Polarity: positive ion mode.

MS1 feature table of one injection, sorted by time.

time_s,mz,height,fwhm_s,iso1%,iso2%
290,355.262,1.3e4,3,24,-
290,353.153,7.1e3,3,18,-
290,373.272,4.5e3,3,-,-
290,633.253,9.6e3,3,39,-
291,309.131,2.1e4,3,-,-
291,219.899,4.2e3,14,-,-
292,365.276,4.4e3,3,-,-
292,255.157,4.6e3,3,-,-
293,274.442,2.4e4,1,-,-
294,82.014,7.2e3,262,-,-
295,255.945,1.3e4,5,-,-
295,318.301,4.1e3,2,-,-
296,237.002,6.0e3,2,-,-
296,168.024,4.8e3,73,-,-
297,129.979,4.5e3,235,-,-
298,218.151,6.0e3,9,-,-
298,344.219,4.7e3,3,-,-
298,616.174,9.0e3,4,40,-
299,288.287,9.0e3,3,-,-
299,245.080,7.3e3,3,-,-
299,385.305,6.4e3,2,24,-
299,245.077,8.0e3,3,-,-
299,272.933,9.7e3,11,-,-
300,126.991,5.8e3,6,-,-
301,88.951,2.5e4,2,-,-
301,241.978,2.3e4,1,-,-
301,188.919,1.6e4,1,-,-
301,316.052,1.3e4,2,-,-
301,318.875,1.3e4,2,-,-
301,101.950,1.2e4,66,-,-
301,231.907,1.0e4,63,-,-
301,280.094,7.4e3,3,-,-
301,316.928,7.4e3,1,-,-
301,192.939,6.0e3,2,-,-
301,100.111,5.7e3,1,-,-
301,167.012,1.7e4,104,-,-
301,158.961,1.2e4,160,-,-
301,254.246,7.4e3,2,-,-
302,309.111,1.2e4,3,-,-
302,239.966,9.6e3,49,-,-
302,331.092,2.0e4,3,19,-
302,163.039,4.4e3,3,-,-
303,126.989,6.2e3,14,-,-
303,200.236,1.9e4,3,13,-
304,168.024,4.6e3,22,-,-
304,167.547,4.1e3,2,-,-
305,255.942,1.4e4,24,-,-
305,289.289,6.0e3,3,-,-
305,443.231,4.9e3,2,-,-
306,218.151,5.8e3,21,-,-
306,491.228,2.0e4,2,29,60
306,535.202,1.1e4,3,25,102
306,318.105,9.1e3,3,16,51
307,215.158,2.3e4,3,-,-
307,416.352,1.7e4,3,30,-
308,254.246,2.5e4,2,19,-
309,214.251,1.1e4,3,-,-
310,348.988,7.5e3,4,-,-
310,350.986,7.3e3,4,-,-
311,256.299,7.4e3,2,-,-
312,327.178,4.3e3,1,-,-
312,288.287,4.2e3,3,-,-
312,255.945,1.2e4,4,-,-
312,230.246,2.8e4,3,-,-
312,228.270,6.0e3,3,-,-
313,282.903,4.5e3,29,-,-
313,344.281,7.2e3,3,-,-
314,344.276,5.8e3,3,-,-
316,236.999,5.3e3,5,-,-
316,238.216,6.4e3,2,15,-
318,165.046,6.0e3,23,-,-
318,229.140,4.1e3,100,-,-
319,320.254,6.2e3,3,-,-
319,298.272,1.1e4,3,20,-
320,324.236,8.5e3,3,-,-
320,272.933,9.6e3,15,-,-
321,225.911,4.1e3,23,-,-
322,218.148,5.4e3,10,19,-
324,272.933,9.5e3,12,-,-
325,437.193,2.2e4,3,26,5
325,453.165,8.0e3,4,27,-
325,415.209,7.6e3,4,30,-
325,268.261,1.5e4,3,21,-
325,167.549,4.4e3,57,-,-
326,429.367,2.4e4,3,24,-
326,256.954,4.1e3,29,-,-
326,346.197,2.0e4,3,17,-
327,238.109,1.8e4,3,26,-
327,459.465,1.6e4,3,-,-
327,159.076,4.6e3,3,-,-
327,307.126,4.4e3,3,-,-
327,325.136,4.3e3,3,-,-
328,370.292,8.0e3,3,-,-
328,288.197,7.1e3,4,-,-
329,337.232,6.5e3,5,18,-
329,337.237,6.9e3,5,-,-
329,236.999,5.9e3,20,-,-
329,218.151,5.3e3,2,-,-
329,126.996,5.5e3,3,-,-
329,237.002,5.3e3,4,-,-
330,239.966,9.5e3,36,-,-
330,293.207,7.2e3,6,17,-
330,468.304,4.8e3,3,-,-
330,457.228,1.1e4,3,27,-
331,362.887,2.4e4,2,-,-
331,188.918,1.2e4,2,-,-
331,316.052,1.2e4,2,-,-
331,192.939,4.8e3,3,-,-
331,77.038,4.7e3,1,-,-
331,158.027,3.0e4,448,-,-
331,539.208,1.1e4,3,24,-
331,282.907,4.6e3,3,-,-
331,318.299,2.1e4,3,19,-
331,258.278,6.1e3,3,-,-
332,531.269,4.1e3,3,-,-
333,255.944,1.5e4,5,-,-
333,459.377,7.8e3,3,30,-
333,237.002,5.2e3,5,-,-
334,218.151,5.8e3,8,-,-
334,147.033,4.2e3,3,-,-
334,288.197,1.0e4,3,20,-
335,455.383,9.6e3,3,34,-
335,288.200,8.9e3,4,22,-
335,255.942,1.3e4,4,-,-
336,605.547,4.1e3,32,-,-
336,126.990,5.3e3,8,-,-
337,382.318,1.5e4,2,21,-
337,175.133,8.3e3,3,-,-
337,149.059,6.5e3,3,-,-
337,253.633,1.2e4,3,26,-
337,321.131,5.7e3,3,25,-
338,104.107,1.3e4,6,-,-
338,396.312,4.4e3,3,-,-
338,369.349,6.9e3,19,-,-
338,263.201,2.4e4,3,-,-
338,357.277,6.5e3,3,31,-
339,350.253,4.7e3,8,32,-
339,218.148,5.0e3,7,-,-
340,165.047,5.3e3,11,-,-
340,500.274,4.8e3,3,32,-
340,278.641,4.2e3,3,-,-
340,228.270,1.3e4,3,19,-
340,518.323,1.2e4,3,30,-
341,228.267,1.5e4,4,17,-
341,272.933,8.7e3,10,-,-
341,237.002,4.4e3,2,-,-
341,542.324,7.3e3,3,34,-
341,325.198,5.0e3,4,-,-
341,177.951,4.2e3,14,-,-
342,252.269,1.9e4,3,-,-
342,264.268,1.5e4,3,-,-
342,282.583,1.3e4,2,-,-
342,73.532,5.2e3,125,-,-
342,306.298,4.4e3,2,-,-
343,384.239,5.5e3,3,26,-
343,255.945,1.2e4,3,-,-
344,369.352,6.7e3,5,36,-
344,218.151,4.8e3,4,-,-
344,236.999,4.9e3,3,-,-
344,225.911,4.3e3,24,-,-
344,149.059,7.7e3,3,-,-
345,416.337,2.4e4,3,23,-
345,126.993,5.7e3,3,-,-
346,445.340,4.2e3,4,-,-
346,242.282,6.9e3,3,18,-
346,452.275,2.7e4,3,21,-
346,245.618,4.7e3,3,23,-
346,282.907,4.1e3,9,-,-
347,325.198,9.9e3,3,-,-
347,147.034,4.6e3,50,-,-
347,236.999,4.6e3,2,-,-
347,126.989,5.1e3,8,-,-
348,516.305,1.4e4,4,25,-
348,578.274,9.4e3,4,30,-
348,258.278,1.1e4,3,-,-
348,308.614,5.8e3,5,37,-
348,494.549,5.3e3,3,-,-
348,304.299,1.5e4,3,-,-
349,81.521,2.4e4,164,-,-
349,255.193,2.2e4,4,-,-
349,272.933,8.0e3,7,-,-
350,482.324,4.4e3,3,26,-
350,256.299,6.1e3,1,-,-
350,215.093,5.7e3,50,-,-
350,255.942,1.1e4,8,-,-
351,277.236,5.7e3,3,-,-
351,165.044,4.5e3,3,-,-
351,322.292,4.5e3,3,28,46
351,256.263,7.0e3,2,-,-
351,343.245,2.5e4,3,18,-
351,325.197,1.3e4,3,15,-
351,527.129,9.7e3,3,28,14
351,330.298,4.6e3,2,-,-
352,511.155,1.5e4,3,26,5
352,321.261,1.4e4,3,-,-
352,284.292,9.8e3,3,23,-
352,412.319,6.5e3,3,36,-
352,126.990,5.2e3,6,-,-
352,415.351,1.2e4,3,24,-
353,337.275,7.1e3,3,-,-
